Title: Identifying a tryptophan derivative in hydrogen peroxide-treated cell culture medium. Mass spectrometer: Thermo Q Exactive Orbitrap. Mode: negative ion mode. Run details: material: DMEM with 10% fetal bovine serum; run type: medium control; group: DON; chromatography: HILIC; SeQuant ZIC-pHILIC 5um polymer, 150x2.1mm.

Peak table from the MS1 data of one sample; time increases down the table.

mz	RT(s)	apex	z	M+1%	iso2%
273.0382	715	2.6e5	1	7	-
210.0280	717	5.2e5	1	4	-
313.0444	717	3.8e5	1	7	-
106.0399	721	2.0e6	-	-	-
117.0182	723	1.6e6	1	4	1
147.0289	725	3.3e6	1	5	1
129.0183	725	4.0e5	1	4	-
341.1090	726	8.2e5	1	10	2
190.0173	733	2.5e5	-	-	-
208.9340	734	6.1e5	-	-	-
112.0393	734	3.7e5	1	6	-
170.8325	734	2.5e5	-	-	-
172.9571	741	2.7e6	-	-	-
154.9464	741	4.3e5	-	-	-
232.9244	741	3.4e5	-	-	-
166.0534	744	3.0e5	-	-	-
145.0133	748	2.2e6	1	5	1
101.0233	748	6.3e5	1	3	-
239.0163	755	3.8e5	1	5	8
243.0234	755	3.4e5	-	-	-
103.0026	759	6.9e5	1	3	-
333.0594	761	2.1e6	1	9	2
107.0352	762	5.0e5	-	-	-
115.0026	773	3.9e5	1	5	-
137.0266	773	3.7e5	-	-	-
133.0131	774	5.5e6	1	5	1
308.0988	776	3.4e5	1	8	9
309.0959	776	2.5e5	1	12	-
165.0184	781	4.0e5	1	7	-
179.0552	789	8.7e6	1	0	1
106.0399	789	1.6e6	1	4	1
215.0322	789	1.2e6	1	6	31
565.0487	789	8.7e5	1	20	6
107.0352	789	5.8e5	1	3	-
359.1197	789	5.6e5	1	11	2
180.0586	789	5.3e5	1	3	-
201.0374	789	3.8e5	1	6	-
161.0446	789	2.8e5	1	5	-
242.0514	790	2.6e5	1	6	-
307.1511	811	3.9e5	1	11	-
425.0810	814	3.1e5	-	-	-
199.9686	820	7.2e5	-	-	-
203.9758	820	3.3e5	-	-	-
96.9683	828	1.5e6	-	-	-
235.9533	828	3.2e5	-	-	-
107.0352	833	4.9e5	1	3	-
194.9052	840	2.9e5	-	-	-
348.9028	846	2.8e5	-	-	-
270.9253	848	8.3e5	-	-	-
252.9146	853	4.5e5	-	-	-
88.9869	867	8.5e5	1	2	-
96.9414	867	2.5e5	-	-	-
96.9420	870	4.0e5	-	-	-
96.9410	874	1.0e6	-	-	-
194.8761	874	2.7e5	-	-	-
96.9587	877	1.2e8	1	0	5
106.0399	877	2.5e6	1	4	-
97.9583	877	9.1e5	-	-	-
107.0351	877	8.8e5	-	-	-
194.9267	878	4.6e7	1	0	9
216.9089	878	1.5e6	-	-	-
118.9409	878	1.1e6	-	-	-
195.9261	878	6.4e5	-	-	-
176.9161	878	6.0e5	-	-	-
254.8941	878	3.9e5	-	-	-
152.9166	878	2.6e5	-	-	-
96.9763	882	7.7e5	-	-	-
314.8770	882	3.0e5	-	-	-
96.9415	885	8.8e5	-	-	-
138.9696	887	4.1e5	-	-	-
174.9366	889	1.2e6	-	-	-
106.0399	893	1.7e6	-	-	-
107.0352	893	5.3e5	-	-	-
270.9253	894	6.7e5	-	-	-
216.9808	894	3.6e5	1	6	5
252.9146	894	2.6e5	-	-	-
386.0338	951	4.7e5	1	7	10
387.0309	952	3.6e5	1	5	7
107.0352	992	5.2e5	1	4	-
106.0399	1002	1.5e6	1	5	-
109.0396	1002	2.8e5	-	-	-
194.9052	1017	3.8e5	-	-	-
116.9275	1023	3.7e5	-	-	-
194.9053	1089	6.1e5	-	-	-
116.9275	1091	6.2e5	-	-	-
106.0400	1100	1.2e6	-	-	-
107.0352	1100	3.9e5	1	3	-
112.9362	1112	1.1e6	-	-	-
145.0972	1139	2.0e6	1	5	-
153.1115	1139	4.2e5	-	-	-
172.9571	1152	1.6e6	-	-	-
131.0815	1199	3.2e5	1	4	-
173.1035	1200	2.9e6	1	6	-
154.9465	1201	2.6e5	-	-	-
183.1119	1204	1.9e6	1	0	-
235.9534	1218	2.7e5	-	-	-
90.9703	1321	9.0e5	-	-	-
106.0400	1406	3.2e5	1	4	-
94.9918	1438	1.0e6	-	-	-
146.9650	1441	2.6e5	-	-	-
156.9422	1451	3.3e5	-	-	-
228.9929	1454	2.7e5	-	-	-
101.0026	1454	2.5e5	-	-	-
162.9207	1457	4.7e5	-	-	-
206.9493	1463	7.8e6	1	3	-
162.9217	1463	7.9e5	-	-	-
189.9420	1465	8.0e5	-	-	-
303.6212	1465	7.3e5	-	-	-
228.8699	1465	5.5e5	-	-	-
100.9664	1465	3.9e5	-	-	-
400.7238	1465	3.8e5	-	-	-
188.8924	1465	2.8e5	-	-	-
590.8158	1467	1.1e6	-	-	-
162.9975	1467	7.3e5	-	-	-
228.9953	1467	6.3e5	-	-	-
401.0159	1467	3.6e5	-	-	-
294.9969	1467	3.5e5	-	-	-
390.8796	1467	3.0e5	-	-	-
432.8708	1467	2.7e5	-	-	-
747.7906	1467	2.6e5	-	-	-
666.7827	1467	2.6e5	-	-	-
421.3793	1467	2.5e5	-	-	-
335.0092	1467	2.5e5	-	-	-
557.8426	1469	9.5e5	-	-	-
663.8079	1469	5.2e5	-	-	-
145.9778	1469	4.7e5	-	-	-
303.6245	1469	4.1e5	-	-	-
769.7725	1469	2.6e5	-	-	-
648.1187	1469	2.6e5	-	-	-
80.0106	1471	5.2e6	-	-	-
295.4052	1471	1.2e6	-	-	-
493.8693	1471	7.1e5	-	-	-
315.4016	1471	3.7e5	-	-	-
256.9267	1471	3.6e5	-	-	-
508.8372	1471	3.4e5	-	-	-
886.7290	1471	3.2e5	-	-	-
440.8607	1473	1.7e7	1	4	2
506.8326	1473	1.3e7	-	-	-
431.8684	1473	3.6e6	-	-	-
368.3839	1473	2.2e6	2	60	-
930.6932	1473	1.8e6	-	-	-
738.7586	1473	1.8e6	1	11	-
568.8336	1473	1.6e6	1	9	-
537.8334	1473	7.8e5	-	-	-
480.8535	1473	6.1e5	-	-	-
694.8079	1473	5.6e5	-	-	-
760.7547	1473	5.0e5	-	-	-
666.2819	1473	5.0e5	-	-	-
674.7983	1473	4.7e5	-	-	-
732.0937	1473	4.6e5	-	-	-
139.9931	1473	4.1e5	-	-	-
474.3617	1473	3.7e5	2	49	-
705.7994	1473	3.5e5	-	-	-
74.2686	1473	2.7e5	-	-	-
739.2606	1473	2.6e5	2	75	-
228.9315	1475	8.3e7	1	2	1
334.8963	1475	4.8e7	1	3	-
268.9243	1475	1.7e7	1	3	2
612.7976	1475	1.2e7	1	7	3
312.9143	1475	5.8e6	1	4	2
824.7278	1475	5.5e6	1	14	5
440.8865	1475	3.4e6	1	7	4
559.8151	1475	3.4e6	1	8	-
453.8505	1475	2.5e6	-	-	-
325.9039	1475	1.7e6	-	-	-
183.9833	1475	1.5e6	-	-	-
409.8865	1475	1.5e6	-	-	-
145.9826	1475	1.4e6	-	-	-
504.8604	1475	1.1e6	1	11	-
771.7454	1475	1.1e6	1	17	-
451.8778	1475	1.1e6	1	6	-
654.7896	1475	1.1e6	-	-	-
791.7408	1475	1.1e6	-	-	-
124.0005	1475	9.6e5	-	-	-
161.9752	1475	9.3e5	-	-	-
311.9303	1475	8.9e5	-	-	-
495.8423	1475	7.7e5	-	-	-
162.9961	1475	7.5e5	-	-	-
601.8071	1475	6.6e5	-	-	-
524.8695	1475	6.6e5	-	-	-
652.7911	1475	5.8e5	-	-	-
652.8161	1475	5.0e5	1	23	-
802.7444	1475	4.9e5	-	-	-
588.8433	1475	4.5e5	-	-	-
767.4155	1475	4.0e5	-	-	-
246.9422	1475	3.9e5	-	-	-
294.9938	1475	3.6e5	-	-	-
401.0110	1475	3.5e5	-	-	-
838.0592	1475	2.8e5	-	-	-
527.3310	1475	2.6e5	2	68	-
294.9035	1477	5.7e7	1	3	1
347.8858	1477	3.5e7	-	-	-
272.9217	1477	8.1e6	-	-	-
389.8774	1477	5.1e6	-	-	-
314.9000	1477	4.5e6	1	7	-
718.7630	1477	3.2e6	1	15	-
348.3876	1477	2.9e6	1	5	-
205.9653	1477	2.9e6	-	-	-
100.0005	1477	2.1e6	-	-	-
271.9377	1477	2.0e6	-	-	-
165.9725	1477	1.4e6	-	-	-
367.8949	1477	1.4e6	-	-	-
515.8511	1477	1.4e6	1	13	-
621.8162	1477	8.4e5	-	-	-
390.3790	1477	6.0e5	-	-	-
613.2994	1477	5.3e5	-	-	-
354.8927	1477	5.2e5	-	-	-
897.7067	1477	5.0e5	-	-	-
877.7107	1477	4.6e5	-	-	-
167.9599	1477	4.6e5	-	-	-
190.9429	1477	4.2e5	-	-	-
190.9543	1477	4.1e5	-	-	-
560.3169	1477	3.9e5	2	70	-
387.8785	1477	3.9e5	-	-	-
789.4061	1477	3.9e5	-	-	-
156.9541	1477	3.8e5	-	-	-
643.7983	1477	3.7e5	-	-	-
245.9582	1477	3.6e5	-	-	-
696.7809	1477	3.2e5	-	-	-
716.7902	1477	3.1e5	-	-	-
738.1143	1477	2.6e5	-	-	-
400.8680	1479	6.7e7	1	4	1
100.9845	1479	4.0e7	-	-	-
367.8820	1479	2.9e7	-	-	-
484.8509	1479	6.7e6	1	7	3
546.8257	1479	5.6e6	1	7	-
140.9771	1479	4.8e6	-	-	-
665.7806	1479	2.7e6	-	-	-
96.9872	1479	2.4e6	-	-	-
685.7762	1479	2.2e6	-	-	-
473.8598	1479	2.0e6	1	9	-
632.7941	1479	2.0e6	1	11	-
579.8117	1479	1.9e6	1	10	-
202.9520	1479	1.9e6	-	-	-
526.8422	1479	1.6e6	1	12	-
546.8512	1479	1.2e6	-	-	-
163.9625	1479	8.4e5	-	-	-
162.9209	1479	7.7e5	-	-	-
507.8362	1479	7.5e5	-	-	-
908.7105	1479	7.4e5	-	-	-
228.8681	1479	6.5e5	-	-	-
754.0845	1479	6.0e5	-	-	-
420.8650	1479	5.8e5	-	-	-
844.7224	1479	5.1e5	1	28	-
599.8340	1479	5.0e5	-	-	-
683.8170	1479	5.0e5	-	-	-
736.7999	1479	4.9e5	-	-	-
719.2648	1479	4.2e5	2	117	-
749.7630	1479	4.2e5	-	-	-
641.8255	1479	4.1e5	-	-	-
377.9020	1479	3.9e5	-	-	-
780.7641	1479	3.9e5	-	-	-
860.0499	1479	3.7e5	-	-	-
633.2957	1479	3.7e5	2	61	-
379.3880	1479	3.6e5	-	-	-
672.8258	1479	3.4e5	-	-	-
873.3816	1479	3.4e5	-	-	-
632.8076	1479	3.3e5	-	-	-
185.9706	1479	3.0e5	-	-	-
334.7846	1479	3.0e5	-	-	-
123.9698	1479	2.6e5	-	-	-
144.9744	1481	2.3e7	-	-	-
378.8861	1481	6.8e6	1	6	2
336.8950	1481	4.2e6	1	5	-
462.8689	1481	2.9e6	1	7	-
401.3698	1481	2.3e6	-	-	-
420.8775	1481	2.3e6	-	-	-
526.8292	1481	1.3e6	-	-	-
610.8246	1481	8.5e5	1	14	-
164.9635	1481	8.4e5	-	-	-
336.9005	1481	8.3e5	-	-	-
579.8250	1481	6.7e5	1	17	-
683.4406	1481	5.2e5	-	-	-
134.9721	1481	4.9e5	-	-	-
100.9659	1481	4.5e5	-	-	-
630.8344	1481	4.5e5	-	-	-
337.3967	1481	4.4e5	2	49	-
432.3700	1481	4.4e5	-	-	-
535.8605	1481	3.9e5	-	-	-
294.8109	1481	3.9e5	-	-	-
335.3979	1481	3.7e5	-	-	-
454.3522	1481	3.7e5	2	50	-
696.7736	1481	3.6e5	-	-	-
580.3136	1481	3.5e5	2	55	-
188.8912	1481	3.4e5	-	-	-
650.8444	1481	3.3e5	-	-	-
758.7556	1481	2.8e5	-	-	-
146.9787	1481	2.8e5	-	-	-
813.7368	1481	2.7e5	-	-	-
702.7930	1481	2.6e5	-	-	-
143.9904	1481	2.6e5	-	-	-
188.9386	1483	4.0e7	-	-	-
356.9042	1483	4.4e6	-	-	-
348.8881	1483	1.4e6	-	-	-
250.9396	1483	1.1e6	-	-	-
334.9217	1483	5.1e5	-	-	-
707.7717	1483	4.1e5	-	-	-
102.9887	1483	3.3e5	-	-	-
228.9572	1483	2.7e5	-	-	-
168.9608	1483	2.5e5	-	-	-
162.9591	1485	8.7e7	-	-	-
122.9665	1485	2.2e7	-	-	-
166.9564	1485	2.1e7	-	-	-
184.9672	1485	1.2e7	-	-	-
228.9931	1485	5.9e5	-	-	-
101.9878	1485	4.3e5	-	-	-
101.0028	1485	4.2e5	-	-	-
442.8662	1485	3.8e5	-	-	-
686.2779	1485	3.5e5	-	-	-
188.9856	1485	3.3e5	-	-	-
273.9251	1485	3.1e5	-	-	-
162.9974	1487	7.2e5	-	-	-
101.0032	1487	4.0e5	-	-	-
188.9867	1487	2.9e5	-	-	-
106.0399	1490	4.8e5	-	-	-
100.9663	1501	2.6e5	-	-	-
156.9422	1511	3.4e5	-	-	-
123.9010	1511	2.6e5	-	-	-
204.9127	1524	5.9e5	1	2	8
182.9306	1531	9.7e5	-	-	-
138.9405	1531	8.1e5	-	-	-
220.8867	1537	1.8e6	-	-	-
95.9845	1540	2.9e6	1	2	7
116.9584	1541	1.4e7	1	1	7
236.8609	1541	4.2e6	1	2	19
139.9745	1541	3.4e6	1	3	7
198.9046	1541	3.3e6	1	2	14
154.9145	1541	1.4e6	1	1	13
336.8177	1541	6.3e5	1	3	25
292.8277	1541	4.3e5	1	3	25
276.8536	1541	4.0e5	1	2	19
298.8616	1541	3.5e5	1	4	23
320.8436	1541	2.5e5	1	3	19
160.9484	1543	6.6e6	1	2	7
72.9686	1543	1.7e6	-	-	-
260.9056	1543	4.4e5	1	4	2
172.9163	1543	3.1e5	-	-	-
146.9650	1600	2.5e5	-	-	-
96.9590	1721	5.7e5	-	-	-
75.0076	1752	4.3e5	-	-	-
75.0076	1779	4.1e5	-	-	-
